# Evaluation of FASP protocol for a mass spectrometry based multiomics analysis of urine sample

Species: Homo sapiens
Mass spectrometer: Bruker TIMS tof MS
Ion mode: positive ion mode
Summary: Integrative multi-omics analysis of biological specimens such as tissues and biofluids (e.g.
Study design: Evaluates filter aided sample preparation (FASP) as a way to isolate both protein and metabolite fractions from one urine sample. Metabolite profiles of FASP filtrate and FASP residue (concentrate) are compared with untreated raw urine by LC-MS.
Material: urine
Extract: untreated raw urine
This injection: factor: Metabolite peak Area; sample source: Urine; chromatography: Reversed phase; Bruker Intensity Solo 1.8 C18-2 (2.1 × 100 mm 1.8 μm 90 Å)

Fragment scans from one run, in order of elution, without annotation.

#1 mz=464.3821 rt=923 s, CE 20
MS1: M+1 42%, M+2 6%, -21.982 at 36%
[464.384, 100]
[44.050, 13]
[125.002, 11]
[223.027, 9]
[435.332, 9]
[283.034, 9]
[427.114, 9]
[460.157, 8]
[200.981, 8]
[325.265, 8]
[180.088, 7]
[61.083, 7]
[259.942, 7]
[300.025, 6]
[294.169, 4]
[264.266, 3]
[337.157, 3]
[68.941, 2]
[73.989, 2]
[201.057, 2]
[317.206, 2]
[338.305, 2]

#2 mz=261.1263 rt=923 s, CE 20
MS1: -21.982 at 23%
[261.129, 100]
[178.081, 30]
[191.105, 27]
[246.111, 22]
[58.033, 6]
[164.832, 6]

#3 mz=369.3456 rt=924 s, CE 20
[45.033, 100]
[147.115, 90]
[184.070, 73]
[215.179, 65]
[71.085, 56]
[165.165, 55]
[259.231, 55]
[107.084, 52]
[117.068, 52]
[121.064, 52]
[81.067, 46]
[253.196, 45]
[41.042, 40]
[135.113, 39]
[262.259, 31]
[61.036, 30]
[203.179, 27]
[369.349, 22]
[254.197, 19]
[46.022, 13]
[231.211, 12]
[41.503, 8]

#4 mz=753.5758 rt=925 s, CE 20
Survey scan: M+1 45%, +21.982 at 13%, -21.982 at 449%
[753.577, 100]
[184.069, 97]
[146.980, 53]
[751.559, 46]
[313.165, 32]
[464.381, 29]
[226.947, 28]
[161.129, 27]
[361.265, 27]
[383.208, 26]
[439.217, 26]
[571.529, 26]
[270.973, 25]
[543.490, 25]
[695.452, 24]
[542.499, 24]
[725.545, 24]
[570.511, 21]
[599.488, 21]
[505.091, 21]
[159.002, 20]
[530.521, 20]

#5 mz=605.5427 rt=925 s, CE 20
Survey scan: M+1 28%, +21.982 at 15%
[605.543, 100]
[113.095, 62]
[121.098, 52]
[98.984, 48]
[603.524, 38]
[150.920, 26]
[480.170, 26]
[327.284, 23]
[365.867, 22]
[497.039, 15]
[53.063, 8]
[93.979, 8]
[111.001, 8]
[160.168, 8]
[225.974, 8]
[251.173, 8]
[296.088, 8]
[498.590, 8]
[507.764, 8]
[520.300, 8]
[520.989, 8]
[568.055, 8]

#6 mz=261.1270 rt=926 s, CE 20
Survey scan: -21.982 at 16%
[261.123, 100]
[246.100, 89]
[187.096, 49]
[95.085, 46]
[159.946, 41]
[189.122, 34]
[121.007, 11]
[186.014, 11]
[232.791, 11]
[246.261, 11]
[246.739, 11]

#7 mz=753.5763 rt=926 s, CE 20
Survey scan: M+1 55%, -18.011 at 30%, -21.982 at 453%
[753.582, 100]
[184.070, 95]
[146.979, 53]
[751.562, 41]
[570.508, 40]
[147.985, 39]
[138.028, 32]
[361.274, 30]
[302.841, 28]
[751.191, 27]
[184.130, 24]
[275.155, 23]
[568.502, 23]
[392.285, 20]
[622.039, 20]
[135.113, 19]
[382.861, 19]
[696.510, 19]
[580.526, 18]
[393.294, 17]
[459.179, 17]
[464.385, 17]

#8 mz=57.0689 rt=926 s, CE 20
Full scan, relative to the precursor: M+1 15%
[50.621, 100]

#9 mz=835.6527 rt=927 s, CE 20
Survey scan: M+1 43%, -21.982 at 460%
[184.070, 100]
[652.590, 75]
[835.650, 51]
[777.580, 34]
[654.609, 30]
[653.594, 25]
[651.523, 24]
[774.494, 22]
[146.984, 20]
[201.159, 17]
[833.579, 17]
[621.784, 15]
[250.258, 14]
[599.493, 14]
[185.078, 14]
[608.863, 13]
[631.277, 13]
[778.588, 13]
[713.554, 13]
[264.226, 12]
[467.457, 11]
[549.285, 11]

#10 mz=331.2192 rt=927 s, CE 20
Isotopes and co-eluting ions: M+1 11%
[331.221, 100]
[57.076, 40]
[62.981, 33]
[167.919, 31]
[51.938, 29]
[115.146, 6]
[145.978, 6]
[150.016, 6]

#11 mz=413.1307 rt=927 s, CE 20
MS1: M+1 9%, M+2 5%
[57.069, 100]
[142.937, 86]
[413.132, 78]
[305.220, 74]
[144.932, 53]
[377.333, 49]
[271.152, 35]
[54.968, 12]
[69.968, 12]
[134.836, 12]
[155.173, 12]
[225.884, 12]
[258.247, 12]
[261.828, 12]
[344.199, 12]
[347.004, 12]
[355.185, 12]
[355.962, 12]
[377.144, 12]
[405.368, 12]
[410.651, 12]

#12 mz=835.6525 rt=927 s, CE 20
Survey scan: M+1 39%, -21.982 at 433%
[184.070, 100]
[835.651, 71]
[653.596, 41]
[833.638, 35]
[654.599, 29]
[146.979, 28]
[652.585, 25]
[651.526, 24]
[774.560, 24]
[147.981, 22]
[776.584, 21]
[651.570, 16]
[133.048, 16]
[230.041, 15]
[777.591, 14]
[833.571, 13]
[134.102, 13]
[279.261, 13]
[629.530, 12]
[653.680, 12]
[147.114, 12]
[650.511, 12]

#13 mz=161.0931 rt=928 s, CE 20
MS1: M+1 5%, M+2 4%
[79.052, 100]
[53.037, 75]
[49.901, 12]
[122.001, 12]

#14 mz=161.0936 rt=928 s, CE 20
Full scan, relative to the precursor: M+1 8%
[131.046, 100]
[69.031, 90]
[121.062, 76]
[53.045, 75]
[127.052, 75]
[105.065, 71]
[53.037, 63]
[43.017, 57]
[146.073, 47]
[161.092, 47]

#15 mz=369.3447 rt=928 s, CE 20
[369.347, 100]
[81.068, 45]
[45.036, 41]
[71.086, 34]
[105.068, 32]
[184.072, 30]
[262.252, 29]
[55.053, 28]
[45.056, 27]
[258.080, 24]
[124.997, 23]
[57.070, 21]
[169.097, 18]
[128.058, 17]
[302.932, 17]
[133.098, 17]
[161.132, 17]
[131.092, 17]
[329.354, 16]
[60.078, 16]
[213.163, 16]
[242.173, 16]

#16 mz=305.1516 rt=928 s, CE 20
[305.148, 100]
[41.038, 57]
[40.556, 11]
[53.068, 11]
[73.299, 11]
[94.099, 11]
[128.716, 11]
[140.247, 11]
[150.613, 11]
[154.547, 11]
[168.637, 11]
[195.466, 11]
[237.699, 11]
[249.289, 11]
[256.225, 11]
[262.895, 11]
[265.114, 11]
[281.279, 11]
[287.135, 11]
[296.613, 11]

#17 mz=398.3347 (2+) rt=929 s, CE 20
[57.068, 100]
[184.069, 100]
[45.033, 61]
[262.250, 54]
[212.017, 38]
[43.053, 31]
[264.267, 30]
[165.092, 22]
[58.072, 20]
[124.997, 19]
[186.074, 18]
[55.054, 17]
[271.150, 14]
[401.286, 13]
[265.269, 12]
[126.001, 11]
[223.501, 6]
[270.067, 5]
[44.855, 4]
[53.988, 4]
[72.611, 4]
[73.176, 4]

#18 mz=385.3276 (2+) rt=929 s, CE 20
[184.070, 100]
[264.263, 58]
[41.038, 34]
[56.057, 29]
[135.088, 28]
[45.032, 23]
[236.233, 20]
[60.043, 19]
[321.309, 17]
[211.023, 16]
[43.053, 15]
[263.250, 14]
[367.332, 12]
[272.150, 10]
[193.880, 10]
[166.071, 9]
[56.065, 5]
[41.443, 4]
[95.157, 4]
[102.058, 4]
[149.524, 4]
[165.601, 4]

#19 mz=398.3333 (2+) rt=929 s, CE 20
[184.070, 100]
[45.033, 95]
[71.084, 64]
[57.069, 63]
[55.053, 45]
[41.038, 29]
[264.263, 27]
[185.073, 24]
[62.978, 20]
[82.063, 19]
[262.251, 19]
[207.073, 19]
[43.053, 16]
[43.060, 16]
[60.080, 16]
[81.069, 15]
[166.059, 14]
[318.102, 14]
[184.089, 13]
[71.072, 12]
[124.999, 12]
[319.104, 12]

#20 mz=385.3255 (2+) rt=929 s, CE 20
[184.071, 100]
[55.054, 44]
[58.063, 35]
[124.997, 32]
[149.130, 23]
[46.064, 22]
[265.268, 22]
[369.382, 22]
[159.113, 12]
[338.340, 12]
[368.392, 12]
[58.074, 10]
[236.235, 10]
[264.261, 9]
[57.069, 6]
[250.254, 6]
[65.054, 4]
[65.427, 4]
[81.379, 4]
[117.054, 4]
[122.568, 4]
[173.472, 4]

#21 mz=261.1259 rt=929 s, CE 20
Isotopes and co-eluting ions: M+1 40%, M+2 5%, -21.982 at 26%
[261.125, 100]
[246.109, 59]
[186.086, 31]
[49.945, 27]
[49.988, 6]
[63.087, 6]
[102.122, 6]
[130.879, 6]
[214.011, 6]
[220.936, 6]

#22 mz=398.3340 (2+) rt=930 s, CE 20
[184.072, 100]
[45.033, 39]
[57.069, 31]
[60.080, 21]
[264.266, 21]
[300.156, 18]
[262.246, 17]
[98.954, 16]
[85.100, 16]
[382.396, 16]
[126.002, 16]
[71.085, 15]
[187.078, 13]
[46.036, 13]
[82.063, 11]
[41.038, 8]
[124.998, 8]
[262.274, 8]
[185.074, 8]
[271.145, 4]
[122.063, 3]

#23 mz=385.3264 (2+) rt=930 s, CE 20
[184.069, 100]
[264.266, 82]
[56.049, 59]
[110.094, 50]
[82.064, 48]
[262.246, 48]
[124.995, 45]
[387.244, 42]
[57.068, 39]
[82.072, 39]
[59.255, 38]
[57.022, 37]
[127.003, 36]
[249.217, 34]
[185.076, 33]
[263.257, 32]
[86.096, 30]
[250.256, 29]
[251.116, 28]
[325.101, 21]
[44.098, 8]
[44.647, 8]

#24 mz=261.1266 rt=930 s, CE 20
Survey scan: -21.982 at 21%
[261.129, 100]
[108.132, 24]
[110.099, 24]
[116.089, 24]
[143.844, 24]
[173.134, 24]

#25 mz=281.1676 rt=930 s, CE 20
[41.038, 100]
[57.076, 88]
[89.057, 82]
[45.032, 80]
[55.053, 80]
[57.070, 73]
[161.093, 68]
[264.239, 64]
[201.042, 59]
[45.054, 54]
[67.053, 34]
[193.931, 18]
[44.030, 16]
[52.873, 16]
[55.417, 16]
[76.754, 16]
[82.061, 16]
[105.091, 16]
[131.985, 16]
[167.875, 16]
[168.835, 16]
[191.683, 16]

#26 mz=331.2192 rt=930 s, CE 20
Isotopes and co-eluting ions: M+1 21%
[331.218, 100]
[243.171, 68]
[57.070, 49]
[83.019, 46]
[40.988, 10]
[93.993, 10]
[152.102, 10]
[185.189, 10]
[188.878, 10]
[204.757, 10]
[208.810, 10]
[244.862, 10]
[289.724, 10]

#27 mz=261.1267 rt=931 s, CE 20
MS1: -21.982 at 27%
[115.053, 100]
[57.934, 65]
[176.833, 22]
[180.147, 22]
[199.207, 22]
[204.094, 22]
[230.270, 22]
[241.983, 22]

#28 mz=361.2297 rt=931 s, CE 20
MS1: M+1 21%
[361.230, 100]
[40.961, 7]
[183.008, 7]
[83.020, 6]
[301.208, 6]
[158.959, 4]
[85.081, 1]
[127.965, 1]
[169.131, 1]
[226.030, 1]
[252.895, 1]
[288.804, 1]
[300.894, 1]
[322.236, 1]

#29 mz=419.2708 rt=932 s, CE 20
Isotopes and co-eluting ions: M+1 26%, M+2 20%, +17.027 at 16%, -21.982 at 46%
[419.272, 100]
[282.025, 15]
[184.072, 9]
[321.139, 9]
[55.054, 8]
[237.994, 8]
[149.020, 8]
[265.243, 7]
[281.930, 7]
[245.076, 5]
[381.290, 3]
[276.183, 2]
[279.705, 2]
[287.769, 2]
[313.043, 2]
[401.227, 2]

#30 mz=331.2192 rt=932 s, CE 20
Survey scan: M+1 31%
[331.220, 100]
[121.098, 38]
[53.038, 35]
[77.992, 7]
[130.879, 7]
[184.924, 7]
[212.189, 7]
[266.098, 7]
[290.002, 7]
[315.138, 7]
[315.970, 7]

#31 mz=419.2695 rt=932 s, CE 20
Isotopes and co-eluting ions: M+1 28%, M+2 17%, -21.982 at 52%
[419.269, 100]
[136.045, 12]
[184.069, 12]
[258.003, 11]
[127.987, 10]
[340.083, 9]
[122.970, 7]
[265.247, 7]
[44.049, 6]
[315.187, 4]
[185.135, 3]
[255.104, 3]
[117.870, 2]
[279.027, 2]
[302.172, 2]
[354.161, 2]
[362.426, 2]
[385.689, 2]

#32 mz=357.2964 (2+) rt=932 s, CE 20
[264.266, 100]
[184.072, 99]
[97.100, 50]
[43.053, 39]
[227.124, 31]
[359.218, 27]
[236.232, 24]
[265.268, 23]
[403.288, 22]
[59.989, 20]
[265.740, 13]
[41.850, 8]
[60.396, 8]
[114.324, 8]
[120.520, 8]
[142.606, 8]
[149.878, 8]
[183.676, 8]
[188.783, 8]
[225.388, 8]
[254.623, 8]
[479.709, 8]

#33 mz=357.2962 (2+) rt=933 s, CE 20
[264.265, 100]
[184.072, 86]
[60.079, 70]
[43.054, 54]
[263.249, 53]
[359.209, 53]
[57.068, 50]
[73.028, 49]
[67.053, 40]
[431.310, 35]
[251.251, 32]
[276.152, 30]
[124.997, 24]
[245.608, 20]
[264.130, 11]
[52.935, 10]
[61.688, 10]
[78.294, 10]
[85.848, 10]
[90.670, 10]
[102.080, 10]
[114.455, 10]

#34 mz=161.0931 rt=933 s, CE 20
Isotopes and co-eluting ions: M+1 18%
[161.090, 100]
[91.056, 80]
[105.068, 77]
[59.927, 68]
[131.048, 68]
[78.044, 55]
[127.052, 45]
[43.997, 16]
[107.098, 16]

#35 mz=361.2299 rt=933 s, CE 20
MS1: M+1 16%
[361.229, 100]
[184.073, 14]
[241.885, 12]
[231.967, 12]
[100.066, 3]
[164.197, 3]
[322.793, 3]
[335.207, 3]

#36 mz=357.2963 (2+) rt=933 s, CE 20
[184.070, 100]
[69.069, 34]
[82.945, 29]
[55.053, 29]
[262.249, 26]
[45.033, 25]
[124.998, 24]
[119.085, 24]
[123.042, 23]
[189.161, 20]
[157.084, 19]
[236.233, 19]
[177.976, 17]
[264.265, 17]
[60.080, 17]
[359.216, 15]
[166.061, 14]
[60.486, 13]
[52.362, 5]
[56.837, 5]
[80.294, 5]
[92.956, 5]

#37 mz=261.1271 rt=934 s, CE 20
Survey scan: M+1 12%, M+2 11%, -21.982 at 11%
[261.129, 100]
[67.054, 66]
[91.054, 51]
[57.934, 39]
[96.882, 11]
[145.064, 11]
[185.198, 11]
[185.952, 11]
[207.961, 11]

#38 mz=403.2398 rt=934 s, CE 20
[403.239, 100]
[58.076, 24]
[130.991, 22]
[184.069, 21]
[267.283, 21]
[283.264, 21]
[184.087, 18]
[200.195, 17]
[374.034, 17]
[341.016, 9]
[86.090, 7]
[149.065, 5]
[227.915, 5]
[271.253, 5]
[275.343, 5]
[330.350, 5]
[350.668, 5]
[398.784, 5]

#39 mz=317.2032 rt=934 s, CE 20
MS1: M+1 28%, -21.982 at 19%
[317.206, 100]
[55.060, 56]
[43.053, 28]
[81.069, 28]
[257.268, 26]
[256.263, 22]
[47.046, 7]
[141.875, 7]
[224.247, 7]
[248.986, 7]
[259.213, 7]
[275.160, 7]
[301.178, 7]

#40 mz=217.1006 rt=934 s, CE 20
[55.027, 100]
[91.123, 18]
[130.064, 18]
[204.998, 18]

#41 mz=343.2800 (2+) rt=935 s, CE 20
[184.070, 100]
[264.268, 49]
[256.259, 48]
[124.998, 41]
[45.036, 39]
[195.115, 27]
[98.983, 23]
[41.039, 21]
[194.868, 20]
[87.098, 20]
[185.070, 20]
[60.080, 19]
[430.319, 18]
[184.096, 18]
[247.240, 18]
[85.100, 17]
[185.350, 13]
[368.343, 11]
[44.049, 10]
[184.845, 7]
[60.381, 5]
[389.002, 5]

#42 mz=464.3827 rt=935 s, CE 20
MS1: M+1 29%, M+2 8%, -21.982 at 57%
[464.382, 100]
[385.288, 18]
[184.069, 12]
[337.158, 11]
[366.265, 10]
[105.067, 9]
[262.250, 9]
[435.300, 9]
[224.054, 7]
[387.079, 7]
[217.831, 7]
[292.290, 7]
[431.827, 7]
[344.260, 5]
[303.214, 5]
[173.995, 5]
[264.263, 4]
[86.105, 4]
[86.092, 3]
[413.804, 3]
[82.061, 2]
[82.885, 2]

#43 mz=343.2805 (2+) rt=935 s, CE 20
[184.071, 100]
[43.054, 65]
[124.999, 61]
[57.070, 41]
[67.053, 38]
[70.071, 37]
[264.263, 36]
[61.038, 30]
[327.193, 25]
[265.259, 23]
[284.292, 21]
[266.248, 19]
[41.038, 18]
[119.056, 17]
[256.265, 14]
[345.235, 13]
[45.032, 12]
[167.022, 9]
[57.157, 7]
[134.759, 5]
[55.455, 5]
[57.011, 5]

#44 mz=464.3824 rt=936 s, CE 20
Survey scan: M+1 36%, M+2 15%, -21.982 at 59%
[464.382, 100]
[426.292, 13]
[173.056, 11]
[425.291, 10]
[323.228, 9]
[436.368, 8]
[141.052, 8]
[313.299, 7]
[277.017, 6]
[399.287, 5]
[339.060, 5]
[266.080, 5]
[279.212, 4]
[255.000, 4]
[247.100, 4]
[125.950, 3]
[57.079, 2]
[137.890, 2]
[163.151, 2]
[184.066, 2]
[190.849, 2]
[280.884, 2]

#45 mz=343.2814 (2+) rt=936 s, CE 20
[264.264, 100]
[57.070, 56]
[98.984, 55]
[184.073, 48]
[60.081, 43]
[41.038, 34]
[166.063, 31]
[145.191, 27]
[41.712, 22]
[80.049, 22]
[124.998, 20]
[265.270, 19]
[282.270, 19]
[247.241, 18]
[345.145, 18]
[121.100, 17]
[303.183, 16]
[188.850, 16]
[265.285, 16]
[197.829, 5]
[65.734, 5]
[81.973, 5]

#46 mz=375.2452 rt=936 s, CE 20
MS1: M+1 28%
[375.247, 100]
[296.119, 10]
[71.084, 6]
[211.035, 5]
[248.991, 4]
[212.858, 3]
[286.348, 2]
[43.990, 1]
[49.986, 1]
[97.053, 1]
[113.960, 1]
[272.925, 1]
[300.872, 1]

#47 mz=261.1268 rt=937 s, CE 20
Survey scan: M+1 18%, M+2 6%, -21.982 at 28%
[261.125, 100]
[104.062, 53]
[148.084, 21]
[200.985, 18]
[84.092, 8]
[98.956, 8]
[157.105, 8]
[191.179, 8]
[233.045, 8]

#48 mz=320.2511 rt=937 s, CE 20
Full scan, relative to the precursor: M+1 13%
[320.254, 100]
[41.040, 88]
[195.172, 42]
[82.061, 11]
[89.873, 11]
[236.267, 11]
[236.905, 11]
[291.117, 11]
[295.893, 11]

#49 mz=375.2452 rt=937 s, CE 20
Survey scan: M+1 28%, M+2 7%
[375.245, 100]
[249.105, 4]
[118.075, 4]
[296.123, 3]
[80.015, 1]
[107.046, 1]
[117.980, 1]
[205.124, 1]
[238.043, 1]
[262.808, 1]
[292.032, 1]
[296.175, 1]
[318.725, 1]
[320.816, 1]
[341.992, 1]
[362.222, 1]

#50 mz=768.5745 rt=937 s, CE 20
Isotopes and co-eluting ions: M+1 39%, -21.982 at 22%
[184.070, 100]
[768.577, 22]
[57.068, 14]
[44.048, 13]
[542.484, 10]
[87.098, 9]
[184.104, 8]
[725.545, 8]
[766.562, 8]
[407.304, 7]
[121.098, 7]
[146.980, 7]
[707.492, 7]
[748.649, 7]
[384.728, 7]
[563.486, 7]
[541.419, 6]
[766.434, 6]
[185.072, 6]
[569.857, 6]
[579.526, 6]
[204.083, 6]

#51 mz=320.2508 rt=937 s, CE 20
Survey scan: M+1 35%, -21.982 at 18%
[320.253, 100]
[184.072, 26]
[232.866, 24]
[60.950, 7]
[78.010, 7]
[119.896, 7]

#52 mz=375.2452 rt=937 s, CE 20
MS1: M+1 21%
[375.246, 100]
[69.069, 7]
[297.122, 5]
[296.123, 5]
[284.260, 4]
[191.088, 4]
[330.004, 2]
[97.875, 1]
[129.044, 1]
[274.863, 1]

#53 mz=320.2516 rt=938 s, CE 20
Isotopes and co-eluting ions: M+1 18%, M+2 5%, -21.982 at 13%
[320.251, 100]
[45.032, 47]
[264.268, 28]
[81.011, 6]
[167.140, 6]
[209.078, 6]
[238.995, 6]

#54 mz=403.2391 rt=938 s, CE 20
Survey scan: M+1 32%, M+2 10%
[403.237, 100]
[184.073, 99]
[81.069, 54]
[295.153, 42]
[98.982, 36]
[325.150, 35]
[284.260, 34]
[83.048, 27]
[135.040, 26]
[324.152, 21]
[264.268, 12]
[44.050, 8]
[146.004, 8]
[331.231, 8]
[340.703, 8]
[376.924, 8]
[381.276, 8]
[388.974, 8]

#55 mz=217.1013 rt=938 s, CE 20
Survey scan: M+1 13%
[57.069, 100]
[134.102, 92]
[43.022, 18]
[67.095, 18]
[86.119, 18]
[108.980, 18]
[160.082, 18]
[160.922, 18]
[163.935, 18]
[177.792, 18]
[215.250, 18]

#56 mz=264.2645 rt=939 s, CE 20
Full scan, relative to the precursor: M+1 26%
[205.091, 100]
[42.954, 18]
[42.038, 16]
[133.888, 16]
[175.013, 16]

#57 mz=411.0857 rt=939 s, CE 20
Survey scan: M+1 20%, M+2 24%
[411.089, 100]
[45.033, 45]
[142.937, 32]
[237.076, 31]
[227.123, 27]
[220.060, 25]
[184.072, 23]
[216.920, 23]
[296.900, 14]
[94.967, 6]
[233.040, 6]
[297.973, 6]
[361.134, 6]

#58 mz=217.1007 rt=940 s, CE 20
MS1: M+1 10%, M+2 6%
[157.026, 100]
[154.020, 31]
[76.993, 28]
[204.103, 28]

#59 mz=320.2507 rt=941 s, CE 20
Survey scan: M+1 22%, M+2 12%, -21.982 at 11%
[320.252, 100]
[77.909, 5]
[123.953, 5]
[136.932, 5]
[218.058, 5]
[226.115, 5]
[226.849, 5]
[300.954, 5]

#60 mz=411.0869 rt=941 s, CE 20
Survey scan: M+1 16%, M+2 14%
[45.031, 100]
[227.122, 58]
[345.208, 42]
[260.011, 37]
[264.084, 37]
[185.094, 34]
[253.187, 30]
[124.998, 26]
[169.097, 24]
[95.084, 23]
[184.068, 22]
[313.273, 19]
[147.116, 13]
[45.073, 9]
[50.024, 8]
[81.939, 8]
[227.014, 8]
[262.136, 8]
[324.062, 8]
[392.709, 8]

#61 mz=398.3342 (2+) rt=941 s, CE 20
[184.070, 100]
[264.266, 35]
[45.032, 35]
[86.094, 34]
[41.038, 31]
[124.998, 30]
[262.249, 26]
[271.150, 16]
[55.054, 15]
[121.063, 15]
[318.101, 14]
[61.045, 13]
[199.011, 12]
[338.336, 12]
[93.073, 11]
[382.402, 11]
[184.891, 10]
[159.079, 9]
[57.069, 9]
[60.044, 9]
[43.055, 8]
[368.386, 7]

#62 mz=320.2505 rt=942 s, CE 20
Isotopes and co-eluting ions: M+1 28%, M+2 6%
[320.249, 100]
[184.884, 46]
[194.112, 22]
[112.900, 12]
[163.879, 12]
[169.115, 12]
[209.237, 12]
[234.044, 12]
[235.842, 12]
[250.089, 12]
[251.832, 12]
[279.936, 12]
[285.207, 12]

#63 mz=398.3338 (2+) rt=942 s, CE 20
[184.071, 100]
[57.069, 55]
[264.265, 47]
[55.053, 31]
[265.269, 27]
[45.032, 25]
[43.053, 24]
[124.998, 22]
[67.054, 21]
[262.253, 19]
[271.151, 19]
[55.060, 16]
[263.252, 16]
[163.145, 15]
[382.403, 15]
[78.935, 13]
[98.982, 13]
[89.057, 12]
[121.062, 12]
[368.387, 12]
[222.931, 12]
[671.536, 12]
